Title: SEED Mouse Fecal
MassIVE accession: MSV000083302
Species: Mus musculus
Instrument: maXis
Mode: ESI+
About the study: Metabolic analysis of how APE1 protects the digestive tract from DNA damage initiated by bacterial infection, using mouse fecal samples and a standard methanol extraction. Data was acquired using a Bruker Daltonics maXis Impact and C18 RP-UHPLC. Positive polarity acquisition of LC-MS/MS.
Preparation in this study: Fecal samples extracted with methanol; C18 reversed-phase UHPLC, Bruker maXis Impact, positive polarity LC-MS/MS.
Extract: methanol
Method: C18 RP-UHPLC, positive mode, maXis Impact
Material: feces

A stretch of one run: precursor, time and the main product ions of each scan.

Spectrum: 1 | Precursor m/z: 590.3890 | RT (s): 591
# Peak m/z	RA
123.040	13
137.055	7
181.081	6
197.076	7
329.151	7
587.487	18
587.540	22
588.498	6
588.541	9
590.390	100
//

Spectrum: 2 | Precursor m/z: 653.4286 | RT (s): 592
# Peak m/z	RA
117.088	5
123.040	7
175.129	4
195.098	3
209.076	3
233.169	3
329.154	3
447.286	4
505.323	3
653.426	100
//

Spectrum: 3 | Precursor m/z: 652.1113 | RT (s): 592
# Peak m/z	RA
117.089	64
123.039	100
175.130	49
181.081	44
193.081	57
197.077	62
209.075	44
329.151	60
405.240	51
447.287	43
//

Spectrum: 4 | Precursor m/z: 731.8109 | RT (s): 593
# Peak m/z	RA
89.057	3
117.089	5
123.039	6
133.083	4
137.054	3
177.109	3
181.078	3
195.097	3
197.076	3
731.809	100
//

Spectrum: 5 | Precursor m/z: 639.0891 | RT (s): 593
# Peak m/z	RA
117.088	4
123.039	8
137.057	4
175.130	4
181.079	3
195.097	4
197.077	4
237.106	5
329.152	4
639.086	100
//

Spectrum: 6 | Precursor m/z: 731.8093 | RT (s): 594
# Peak m/z	RA
89.058	3
99.078	3
117.089	4
123.039	5
133.083	4
137.055	3
175.131	3
177.109	3
255.115	3
731.808	100
//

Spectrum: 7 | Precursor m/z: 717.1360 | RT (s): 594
# Peak m/z	RA
89.058	3
117.089	3
123.039	5
133.083	3
137.055	3
175.130	3
255.117	3
329.151	3
417.261	3
717.133	100
//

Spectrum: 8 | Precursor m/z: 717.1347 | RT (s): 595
# Peak m/z	RA
117.088	3
123.039	5
133.083	3
175.129	3
197.075	3
255.114	4
669.389	3
670.400	3
702.390	3
717.132	100
//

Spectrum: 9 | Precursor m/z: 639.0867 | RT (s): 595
# Peak m/z	RA
117.089	5
123.039	7
137.056	4
181.080	5
195.097	4
197.075	5
209.075	4
255.116	4
329.153	4
639.085	100
//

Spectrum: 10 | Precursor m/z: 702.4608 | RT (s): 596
# Peak m/z	RA
117.088	5
123.039	6
197.076	4
209.074	3
255.117	3
329.152	4
385.177	3
698.976	3
699.550	3
702.457	100
//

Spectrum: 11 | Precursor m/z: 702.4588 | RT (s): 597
# Peak m/z	RA
117.088	3
123.040	5
137.054	3
175.129	3
181.080	3
197.074	3
209.075	3
255.116	3
329.148	3
702.456	100
//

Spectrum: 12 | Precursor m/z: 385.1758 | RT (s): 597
# Peak m/z	RA
121.060	24
123.038	53
123.076	29
179.065	28
181.078	53
183.060	53
197.074	39
223.091	23
237.105	28
255.115	100
//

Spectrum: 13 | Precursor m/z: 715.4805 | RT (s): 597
# Peak m/z	RA
117.088	76
123.039	100
133.083	79
137.054	88
175.129	90
177.110	68
197.074	96
329.151	75
447.284	88
712.122	78
//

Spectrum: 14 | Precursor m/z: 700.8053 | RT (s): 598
# Peak m/z	RA
117.089	98
123.039	85
137.054	76
175.129	62
195.095	61
197.075	66
237.104	71
461.280	59
698.473	98
698.976	100
//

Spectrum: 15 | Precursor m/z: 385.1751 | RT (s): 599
# Peak m/z	RA
121.060	34
123.038	49
137.054	30
179.065	26
181.079	51
183.059	67
197.074	33
209.074	21
237.105	37
255.115	100
//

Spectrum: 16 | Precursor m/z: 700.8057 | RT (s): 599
# Peak m/z	RA
117.089	64
123.039	100
175.129	48
195.096	49
197.075	54
329.151	45
447.286	52
697.444	49
697.780	51
698.472	50
//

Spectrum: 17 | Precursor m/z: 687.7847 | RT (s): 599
# Peak m/z	RA
117.088	3
123.039	4
137.056	3
175.129	3
255.117	3
329.149	5
389.243	3
447.285	3
685.558	5
687.781	100
//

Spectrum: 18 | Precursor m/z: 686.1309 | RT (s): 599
# Peak m/z	RA
117.088	99
123.039	100
137.055	49
175.129	51
181.081	68
195.095	49
197.075	46
237.104	61
329.151	62
682.687	63
//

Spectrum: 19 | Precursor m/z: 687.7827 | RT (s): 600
# Peak m/z	RA
117.088	3
123.040	5
181.079	4
197.073	3
329.150	4
381.226	3
389.242	4
447.281	3
685.557	5
687.781	100
//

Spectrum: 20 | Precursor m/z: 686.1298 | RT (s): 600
# Peak m/z	RA
117.088	58
123.039	100
137.054	51
175.130	67
181.081	53
197.075	50
209.074	49
237.105	55
329.150	46
447.282	54
//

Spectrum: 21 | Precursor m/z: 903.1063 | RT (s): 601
# Peak m/z	RA
389.243	3
447.286	3
505.325	3
563.364	3
621.407	4
679.447	4
737.487	4
795.527	3
901.597	3
903.106	100
//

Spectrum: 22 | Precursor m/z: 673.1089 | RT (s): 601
# Peak m/z	RA
117.089	3
123.039	4
137.054	4
181.079	3
197.074	4
329.151	5
447.281	3
671.420	4
671.540	3
673.106	100
//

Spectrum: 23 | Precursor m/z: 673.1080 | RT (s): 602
# Peak m/z	RA
117.088	3
123.039	4
197.074	3
329.151	4
389.242	3
417.258	3
447.284	3
475.301	3
671.545	3
673.105	100
//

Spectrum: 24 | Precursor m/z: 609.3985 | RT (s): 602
# Peak m/z	RA
123.039	4
181.079	3
380.237	3
389.244	4
409.256	3
438.277	3
447.282	5
505.323	4
563.364	3
609.398	100
//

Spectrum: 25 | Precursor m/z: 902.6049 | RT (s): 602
# Peak m/z	RA
117.088	3
389.243	3
447.283	4
505.322	3
563.363	3
621.404	3
679.443	4
737.486	3
795.526	3
902.603	100
//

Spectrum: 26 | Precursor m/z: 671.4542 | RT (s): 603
# Peak m/z	RA
117.088	86
123.039	93
137.054	100
181.079	85
197.074	74
329.152	82
369.181	72
389.239	76
438.279	79
621.399	79
//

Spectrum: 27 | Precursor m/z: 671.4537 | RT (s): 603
# Peak m/z	RA
117.088	84
123.039	78
181.079	76
197.074	54
209.075	65
237.104	63
329.151	99
417.252	57
447.282	100
621.401	76
//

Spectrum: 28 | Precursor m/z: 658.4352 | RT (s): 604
# Peak m/z	RA
117.088	4
123.039	7
137.055	4
181.079	4
195.096	4
197.074	3
255.115	4
329.150	4
341.148	4
658.430	100
//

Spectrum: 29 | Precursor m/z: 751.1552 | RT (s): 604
# Peak m/z	RA
89.058	3
117.089	3
123.040	3
133.083	5
175.130	3
197.073	2
329.150	2
447.266	2
563.360	2
751.152	100
//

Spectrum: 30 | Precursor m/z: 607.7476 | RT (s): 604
# Peak m/z	RA
123.038	100
181.080	42
193.079	43
197.073	63
209.074	46
237.103	52
255.116	40
438.276	43
447.287	74
505.325	76
//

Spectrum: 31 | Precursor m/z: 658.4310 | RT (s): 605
# Peak m/z	RA
117.088	3
123.040	5
181.079	4
197.074	3
329.151	3
389.241	3
419.255	3
447.283	3
655.540	3
658.430	100
//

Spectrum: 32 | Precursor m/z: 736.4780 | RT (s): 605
# Peak m/z	RA
89.057	2
115.072	2
117.089	3
123.039	3
133.083	4
137.055	3
177.107	2
197.074	2
255.113	2
736.476	100
//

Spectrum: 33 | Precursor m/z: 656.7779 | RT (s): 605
# Peak m/z	RA
123.038	100
137.055	58
181.081	48
197.074	53
209.074	51
313.154	49
329.148	56
419.249	63
447.283	71
505.320	57
//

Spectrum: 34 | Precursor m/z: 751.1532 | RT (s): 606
# Peak m/z	RA
117.089	3
123.039	2
133.083	5
175.129	3
177.107	3
255.116	2
349.176	2
563.349	3
621.397	3
751.152	100
//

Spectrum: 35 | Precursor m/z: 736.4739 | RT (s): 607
# Peak m/z	RA
89.058	2
99.078	2
117.087	3
133.082	4
157.118	3
177.107	2
197.073	2
209.073	2
454.268	2
736.473	100
//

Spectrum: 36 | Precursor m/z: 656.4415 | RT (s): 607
# Peak m/z	RA
117.087	40
123.039	100
137.054	55
181.079	59
197.075	40
209.074	55
237.102	44
255.113	49
329.147	45
447.280	55
//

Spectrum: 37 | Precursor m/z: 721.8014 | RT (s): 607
# Peak m/z	RA
89.057	3
117.088	4
123.038	3
133.083	3
181.079	2
197.073	2
255.114	2
329.149	3
719.449	2
721.800	100
//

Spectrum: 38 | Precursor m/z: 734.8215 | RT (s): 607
# Peak m/z	RA
117.088	100
123.038	94
133.082	78
211.088	67
255.113	68
483.293	68
505.326	67
731.129	59
731.467	73
731.795	63
//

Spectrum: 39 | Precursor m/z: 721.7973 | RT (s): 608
# Peak m/z	RA
115.071	2
117.087	3
123.037	3
133.082	2
157.116	2
181.079	3
197.074	3
329.147	2
461.275	2
721.795	100
//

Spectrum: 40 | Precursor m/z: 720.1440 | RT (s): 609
# Peak m/z	RA
87.041	73
89.057	97
117.088	84
123.038	88
133.082	92
157.117	87
175.127	100
461.277	80
563.356	82
679.440	73
//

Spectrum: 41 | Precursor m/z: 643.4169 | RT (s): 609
# Peak m/z	RA
123.038	6
137.052	4
175.128	3
181.078	3
197.072	4
209.073	4
255.112	3
329.147	4
447.277	3
643.414	100
//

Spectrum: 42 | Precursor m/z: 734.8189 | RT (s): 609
# Peak m/z	RA
117.087	64
123.037	93
133.081	100
175.126	63
197.072	78
237.104	65
255.112	63
329.145	60
447.278	83
679.440	70
//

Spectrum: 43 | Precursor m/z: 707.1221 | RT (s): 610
# Peak m/z	RA
115.072	3
117.087	4
123.037	4
133.081	3
157.116	2
175.127	3
233.166	2
329.148	2
387.185	2
707.120	100
//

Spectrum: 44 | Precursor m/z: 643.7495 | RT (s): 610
# Peak m/z	RA
117.086	3
123.037	6
137.052	3
197.074	4
209.072	4
329.146	5
341.148	3
447.278	3
641.491	3
643.749	100
//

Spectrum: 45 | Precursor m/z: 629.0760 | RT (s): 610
# Peak m/z	RA
123.037	5
137.052	4
329.145	6
380.234	4
389.240	6
447.279	5
505.318	4
621.402	5
627.512	6
629.074	100
//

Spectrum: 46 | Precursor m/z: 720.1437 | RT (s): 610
# Peak m/z	RA
117.086	87
123.037	100
133.081	66
175.128	70
193.078	63
197.072	73
409.255	62
505.317	76
679.438	76
716.786	61
//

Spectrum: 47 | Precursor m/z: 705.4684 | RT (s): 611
# Peak m/z	RA
117.087	69
123.037	80
175.127	63
181.078	70
197.072	68
255.112	70
329.148	100
439.263	67
447.278	73
505.320	70
//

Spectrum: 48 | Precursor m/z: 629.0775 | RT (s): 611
# Peak m/z	RA
117.087	4
123.038	4
181.078	4
329.148	4
409.255	4
447.280	6
505.321	4
563.360	4
627.513	5
629.076	100
//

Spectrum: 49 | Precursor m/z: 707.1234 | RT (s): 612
# Peak m/z	RA
117.087	3
123.038	3
157.117	2
255.112	2
410.241	2
438.274	2
439.266	2
447.279	2
563.358	2
707.123	100
//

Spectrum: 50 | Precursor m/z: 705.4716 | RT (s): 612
# Peak m/z	RA
117.087	80
123.038	100
175.127	56
181.079	65
255.113	66
329.146	58
410.245	63
447.280	85
505.320	57
679.442	71
//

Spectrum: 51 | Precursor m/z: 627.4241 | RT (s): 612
# Peak m/z	RA
117.087	53
123.038	60
380.234	52
389.241	85
409.256	59
438.277	60
447.280	100
505.321	91
563.360	84
621.401	100
//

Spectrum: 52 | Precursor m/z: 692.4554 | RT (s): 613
# Peak m/z	RA
117.089	2
123.040	3
137.054	3
197.075	3
209.076	2
329.152	4
405.238	2
447.283	3
505.322	2
692.453	100
//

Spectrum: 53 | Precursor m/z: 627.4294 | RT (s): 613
# Peak m/z	RA
117.088	65
123.039	68
389.243	83
409.258	58
438.279	78
447.285	100
505.326	91
563.369	77
621.407	91
624.019	57
//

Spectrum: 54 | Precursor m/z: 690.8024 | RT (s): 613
# Peak m/z	RA
117.089	100
123.040	80
175.130	88
181.079	69
197.074	68
329.152	96
389.245	68
447.288	89
504.316	69
505.328	66
//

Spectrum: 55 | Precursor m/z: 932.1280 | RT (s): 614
# Peak m/z	RA
117.088	3
175.130	3
389.243	3
447.284	3
563.367	3
621.406	3
679.447	3
737.492	4
795.529	3
932.129	100
//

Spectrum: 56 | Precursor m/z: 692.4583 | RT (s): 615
# Peak m/z	RA
117.089	2
123.040	2
181.081	2
255.116	2
329.154	3
447.284	3
504.322	2
621.409	2
679.453	2
692.458	100
//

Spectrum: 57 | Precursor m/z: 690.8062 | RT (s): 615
# Peak m/z	RA
123.039	61
197.075	74
329.152	100
389.246	60
417.259	88
447.288	61
475.298	56
505.329	54
563.371	54
621.409	62
//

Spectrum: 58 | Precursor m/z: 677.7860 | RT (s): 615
# Peak m/z	RA
117.089	3
123.039	3
175.128	3
255.117	3
329.152	3
389.245	3
447.286	3
675.180	4
675.436	3
677.782	100
//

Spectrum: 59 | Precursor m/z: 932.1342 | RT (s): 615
# Peak m/z	RA
117.089	3
389.246	2
447.287	4
505.331	3
563.369	3
621.409	4
679.452	3
737.492	4
795.529	3
932.133	100
//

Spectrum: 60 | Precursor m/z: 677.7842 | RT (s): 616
# Peak m/z	RA
117.090	3
123.039	3
175.128	2
195.098	2
197.075	3
329.153	3
424.268	3
447.288	3
563.371	3
677.782	100
//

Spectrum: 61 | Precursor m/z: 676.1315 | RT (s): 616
# Peak m/z	RA
117.089	75
123.040	78
175.130	87
197.076	60
329.155	100
389.247	81
424.269	61
447.287	81
621.410	63
673.564	70
//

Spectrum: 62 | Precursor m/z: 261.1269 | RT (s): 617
# Peak m/z	RA
123.080	6
177.125	4
261.126	100
//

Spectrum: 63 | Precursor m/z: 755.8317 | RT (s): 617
# Peak m/z	RA
89.060	2
99.079	2
115.075	2
117.089	2
123.041	3
133.083	3
137.055	2
181.083	2
197.076	2
755.831	100
//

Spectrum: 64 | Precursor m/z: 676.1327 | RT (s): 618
# Peak m/z	RA
123.039	98
181.081	51
197.074	70
209.076	51
255.117	67
329.155	100
419.255	57
424.266	58
505.327	50
651.423	53
//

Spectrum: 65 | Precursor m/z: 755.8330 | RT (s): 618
# Peak m/z	RA
89.058	2
117.089	3
123.040	2
133.085	3
175.131	2
195.096	2
255.118	2
389.248	2
483.295	2
755.832	100
//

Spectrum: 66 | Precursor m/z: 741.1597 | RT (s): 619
# Peak m/z	RA
89.058	2
117.089	2
123.039	2
133.083	2
137.055	3
197.076	2
209.077	2
385.177	2
461.289	2
741.156	100
//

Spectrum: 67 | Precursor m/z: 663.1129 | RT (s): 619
# Peak m/z	RA
117.090	3
123.040	4
175.130	3
181.081	4
197.076	3
329.154	4
389.249	3
433.273	3
505.329	3
663.108	100
//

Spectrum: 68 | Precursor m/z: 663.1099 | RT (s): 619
# Peak m/z	RA
123.040	5
137.056	3
197.077	3
255.117	3
329.153	3
431.272	3
447.288	3
489.319	3
607.397	3
663.109	100
//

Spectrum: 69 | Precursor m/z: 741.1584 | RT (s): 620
# Peak m/z	RA
89.059	2
115.074	2
117.090	2
123.040	2
133.085	2
137.056	2
209.077	2
447.289	2
490.307	2
741.157	100
//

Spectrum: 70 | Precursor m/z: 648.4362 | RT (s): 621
# Peak m/z	RA
117.089	4
123.041	4
329.154	5
380.241	3
389.249	3
409.262	4
447.289	4
505.330	4
621.412	4
648.434	100
//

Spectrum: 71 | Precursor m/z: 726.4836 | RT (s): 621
# Peak m/z	RA
123.040	2
137.055	2
175.131	2
181.083	2
195.098	2
255.118	2
329.153	2
439.274	2
447.289	2
726.482	100
//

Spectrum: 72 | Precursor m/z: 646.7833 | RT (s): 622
# Peak m/z	RA
117.090	61
123.040	56
329.154	83
389.247	100
409.264	67
438.284	78
447.291	96
505.331	80
563.372	63
621.414	87
//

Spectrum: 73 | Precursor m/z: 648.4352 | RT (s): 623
# Peak m/z	RA
389.247	3
409.263	3
438.282	4
447.288	5
467.304	4
496.326	3
505.330	4
563.370	3
621.413	3
648.435	100
//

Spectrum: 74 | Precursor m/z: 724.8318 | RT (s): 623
# Peak m/z	RA
117.090	71
123.040	100
175.131	59
255.118	60
389.248	68
447.286	62
468.292	73
505.328	61
563.369	64
621.412	71
//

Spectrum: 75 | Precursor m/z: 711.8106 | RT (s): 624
# Peak m/z	RA
117.089	3
123.041	3
175.130	2
195.097	2
295.148	2
329.156	2
447.287	2
505.326	2
679.457	2
711.808	100
//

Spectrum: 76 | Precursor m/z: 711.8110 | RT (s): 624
# Peak m/z	RA
117.090	3
123.041	3
197.078	2
329.156	2
409.264	2
417.261	2
447.290	3
467.305	2
475.302	2
711.809	100
//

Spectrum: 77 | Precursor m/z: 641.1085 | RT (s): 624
# Peak m/z	RA
117.090	49
389.247	81
409.263	62
438.284	65
438.782	43
447.291	100
467.305	64
496.325	47
505.332	61
621.413	42
//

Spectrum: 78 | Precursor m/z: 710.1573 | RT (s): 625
# Peak m/z	RA
117.090	94
123.041	100
137.057	70
380.240	82
405.244	71
409.259	68
447.289	74
475.302	100
505.325	79
695.453	73
//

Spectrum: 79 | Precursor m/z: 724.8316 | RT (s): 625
# Peak m/z	RA
117.090	75
123.040	93
137.057	81
175.132	78
181.081	79
410.253	100
447.288	70
468.294	80
497.317	65
621.417	71
//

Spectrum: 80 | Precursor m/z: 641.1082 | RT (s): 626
# Peak m/z	RA
123.041	47
380.243	65
389.250	50
409.265	59
438.284	80
447.289	100
467.304	50
496.326	54
505.333	58
621.414	53
//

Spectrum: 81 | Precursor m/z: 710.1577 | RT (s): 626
# Peak m/z	RA
117.090	92
123.041	82
329.153	66
405.244	65
417.263	100
447.290	95
475.305	67
505.330	70
679.458	70
695.450	65
//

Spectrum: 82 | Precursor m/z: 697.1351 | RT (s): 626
# Peak m/z	RA
117.090	3
123.039	3
175.131	3
181.083	2
197.077	3
380.245	2
424.268	2
447.293	3
453.292	3
697.134	100
//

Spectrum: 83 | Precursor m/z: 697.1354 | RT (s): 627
# Peak m/z	RA
117.090	3
123.041	3
175.132	3
197.076	2
395.248	3
409.265	3
419.258	3
453.291	2
679.456	2
697.135	100
//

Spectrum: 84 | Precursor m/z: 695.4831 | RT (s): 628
# Peak m/z	RA
117.091	89
123.040	100
197.077	78
389.250	66
424.268	71
447.291	81
482.313	84
563.379	65
621.411	77
679.460	65
//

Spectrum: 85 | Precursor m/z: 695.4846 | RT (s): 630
# Peak m/z	RA
117.091	67
123.040	100
137.056	78
181.082	75
395.251	76
419.260	84
438.283	75
447.289	74
453.291	68
505.333	81
//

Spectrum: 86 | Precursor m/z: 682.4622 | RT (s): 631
# Peak m/z	RA
117.090	3
123.041	5
181.082	3
197.078	3
209.077	3
431.278	3
447.293	3
505.334	2
679.449	3
682.461	100
//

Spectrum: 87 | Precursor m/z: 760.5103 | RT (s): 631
# Peak m/z	RA
117.091	3
123.041	3
133.085	2
157.122	2
195.099	2
197.077	3
209.077	2
237.108	2
461.288	2
760.510	100
//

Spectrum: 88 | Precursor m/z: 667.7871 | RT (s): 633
# Peak m/z	RA
380.243	3
389.252	4
409.266	3
438.286	4
447.292	5
467.309	4
505.335	3
563.373	4
621.416	3
667.787	100
//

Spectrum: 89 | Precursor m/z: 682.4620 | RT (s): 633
# Peak m/z	RA
123.041	3
137.058	3
181.083	2
197.078	2
237.112	2
380.243	2
431.279	2
438.288	2
489.318	2
682.462	100
//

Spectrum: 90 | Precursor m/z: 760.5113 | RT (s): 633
# Peak m/z	RA
117.092	2
123.041	2
133.085	3
181.082	2
197.077	2
255.119	2
329.157	2
385.182	2
432.271	2
760.511	100
//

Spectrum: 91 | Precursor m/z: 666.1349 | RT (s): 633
# Peak m/z	RA
117.090	61
380.243	55
389.251	82
409.267	71
438.286	75
447.292	100
467.306	76
505.335	94
563.374	61
621.417	65
//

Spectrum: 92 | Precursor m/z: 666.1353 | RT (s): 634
# Peak m/z	RA
117.091	53
380.247	46
389.250	78
409.266	89
438.286	74
447.291	100
467.309	75
505.334	82
563.376	65
621.416	79
//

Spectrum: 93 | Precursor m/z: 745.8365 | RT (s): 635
# Peak m/z	RA
137.056	2
329.155	2
409.261	2
410.256	2
439.277	2
447.290	2
468.296	2
526.337	2
737.495	2
745.836	100
//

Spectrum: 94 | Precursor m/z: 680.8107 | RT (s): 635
# Peak m/z	RA
117.091	61
123.042	100
137.057	79
195.099	59
197.078	88
389.251	75
402.258	71
409.265	62
563.377	64
621.423	60
//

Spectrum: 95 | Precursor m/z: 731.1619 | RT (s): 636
# Peak m/z	RA
117.091	3
123.041	3
175.134	2
197.078	2
329.158	2
389.251	2
446.282	2
505.335	2
563.383	2
731.161	100
//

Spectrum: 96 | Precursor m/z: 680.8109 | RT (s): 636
# Peak m/z	RA
123.041	100
137.057	50
179.105	53
181.083	75
195.098	63
197.079	72
223.092	51
255.120	72
329.159	57
409.265	46
//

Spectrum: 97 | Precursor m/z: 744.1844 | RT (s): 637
# Peak m/z	RA
117.090	74
123.042	100
137.057	67
181.083	87
197.077	74
237.112	72
468.297	68
679.458	67
737.504	77
739.486	67
//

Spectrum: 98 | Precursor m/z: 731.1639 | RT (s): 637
# Peak m/z	RA
117.091	2
123.041	2
175.133	2
329.158	2
389.250	2
417.265	2
446.285	2
475.309	2
505.333	2
731.162	100
//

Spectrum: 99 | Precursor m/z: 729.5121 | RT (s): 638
# Peak m/z	RA
117.091	74
137.057	97
175.133	96
181.083	81
197.080	74
255.121	81
446.287	100
505.333	78
563.378	74
727.618	88
//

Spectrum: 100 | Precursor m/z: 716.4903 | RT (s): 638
# Peak m/z	RA
123.041	4
181.084	3
197.077	3
209.079	2
255.120	3
329.158	3
667.789	4
668.122	3
713.610	3
716.487	100
//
